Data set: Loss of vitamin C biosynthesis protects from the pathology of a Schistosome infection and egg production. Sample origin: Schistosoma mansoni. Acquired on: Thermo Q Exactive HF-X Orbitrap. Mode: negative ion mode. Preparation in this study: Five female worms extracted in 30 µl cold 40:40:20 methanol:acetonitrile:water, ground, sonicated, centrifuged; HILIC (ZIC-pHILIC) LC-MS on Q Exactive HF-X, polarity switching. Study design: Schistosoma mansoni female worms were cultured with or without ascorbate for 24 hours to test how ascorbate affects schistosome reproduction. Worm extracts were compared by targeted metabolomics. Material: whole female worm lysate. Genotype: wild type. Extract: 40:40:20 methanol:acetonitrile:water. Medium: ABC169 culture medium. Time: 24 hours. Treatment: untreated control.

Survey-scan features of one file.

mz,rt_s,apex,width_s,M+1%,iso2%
233.022,124,3.3e5,26,-,-
298.247,124,2.2e5,22,-,-
886.552,124,2.2e5,14,-,-
251.104,124,2.2e5,23,-,-
466.320,124,2.2e5,40,-,-
127.051,124,1.9e5,15,-,-
218.986,124,1.9e5,26,-,-
256.313,124,1.8e5,36,-,-
77.829,124,1.6e5,16,-,-
98.967,125,1.6e6,3,-,-
98.931,125,1.4e6,6,-,-
98.952,125,9.9e5,6,-,-
98.943,125,3.4e5,9,-,-
329.176,125,2.9e5,22,-,-
96.960,125,2.6e5,8,-,-
246.057,125,2.4e5,24,-,-
98.941,125,2.3e5,10,-,-
105.936,125,2.0e5,11,-,-
865.579,125,1.9e5,37,-,-
126.019,125,1.6e5,31,-,-
381.241,125,1.3e5,8,-,-
205.163,125,1.2e5,11,-,-
77.886,125,1.2e5,7,-,-
345.282,127,3.5e5,48,-,-
98.955,127,3.0e5,10,-,-
346.133,127,2.8e5,36,-,-
199.072,127,2.6e5,24,-,-
82.954,127,2.4e5,10,-,-
316.254,127,1.7e5,20,-,-
289.102,127,1.4e5,8,-,-
135.056,127,1.4e5,8,-,-
255.159,128,6.6e5,12,-,-
894.622,128,3.2e5,49,-,-
293.080,128,2.7e5,31,-,-
102.950,128,2.3e5,6,-,-
115.004,128,2.2e5,8,-,-
227.023,128,1.6e5,34,-,-
353.343,128,1.5e5,7,-,-
211.170,128,1.5e5,20,-,-
156.067,128,1.4e5,17,-,-
195.066,128,1.4e5,12,-,-
77.875,128,1.3e5,8,-,-
312.172,129,1.7e6,57,-,-
271.228,129,9.1e5,37,-,-
135.016,129,7.9e5,5,-,-
236.105,129,4.7e5,34,-,-
283.177,129,3.3e5,33,-,-
255.088,129,3.2e5,15,-,-
895.625,129,3.0e5,25,-,-
156.111,129,2.9e5,26,-,-
114.934,129,2.6e5,11,-,-
127.015,129,2.3e5,36,-,-
103.040,129,2.2e5,22,-,-
183.012,129,2.1e5,22,-,-
119.037,129,1.5e5,10,-,-
217.048,130,1.0e6,39,-,-
100.927,130,4.3e5,12,-,-
156.998,130,4.2e5,34,-,-
338.240,130,2.7e5,24,-,-
120.038,130,2.3e5,20,-,-
170.971,130,2.1e5,33,-,-
213.038,130,1.9e5,44,-,-
243.160,130,1.8e5,10,-,-
154.966,130,1.7e5,42,-,-
790.540,130,1.7e5,9,-,-
205.164,130,1.2e5,10,-,-
255.307,131,6.8e5,8,-,-
465.304,131,5.9e5,44,34,-
436.283,131,1.3e5,7,-,-
311.099,131,1.3e5,7,-,-
326.188,132,1.6e6,56,-,-
147.949,132,1.6e5,18,-,-
183.065,132,1.3e5,20,-,-
293.176,133,1.1e6,48,-,-
379.252,133,9.6e5,45,-,-
172.991,133,7.2e5,27,-,-
248.582,133,5.6e5,28,-,-
283.354,133,3.3e5,31,-,-
417.210,133,3.1e5,50,-,-
96.977,133,3.0e5,9,-,-
299.149,133,2.3e5,8,-,-
220.147,133,2.0e5,32,-,-
153.056,133,1.8e5,12,-,-
318.254,133,1.5e5,28,-,-
158.912,133,1.4e5,9,-,-
250.145,133,1.3e5,20,-,-
175.038,133,1.3e5,7,-,-
315.064,133,1.3e5,7,-,-
229.144,133,1.2e5,10,-,-
272.231,135,2.1e5,30,-,-
121.033,135,2.0e5,39,-,-
870.615,135,1.7e5,14,-,-
132.923,135,1.4e5,11,-,-
156.991,136,1.8e6,83,-,-
158.871,136,1.4e6,19,-,-
248.973,136,9.1e5,47,-,-
120.035,136,6.4e5,83,-,-
160.868,136,5.4e5,14,-,-
138.020,136,2.4e5,14,-,-
767.542,136,2.1e5,30,-,-
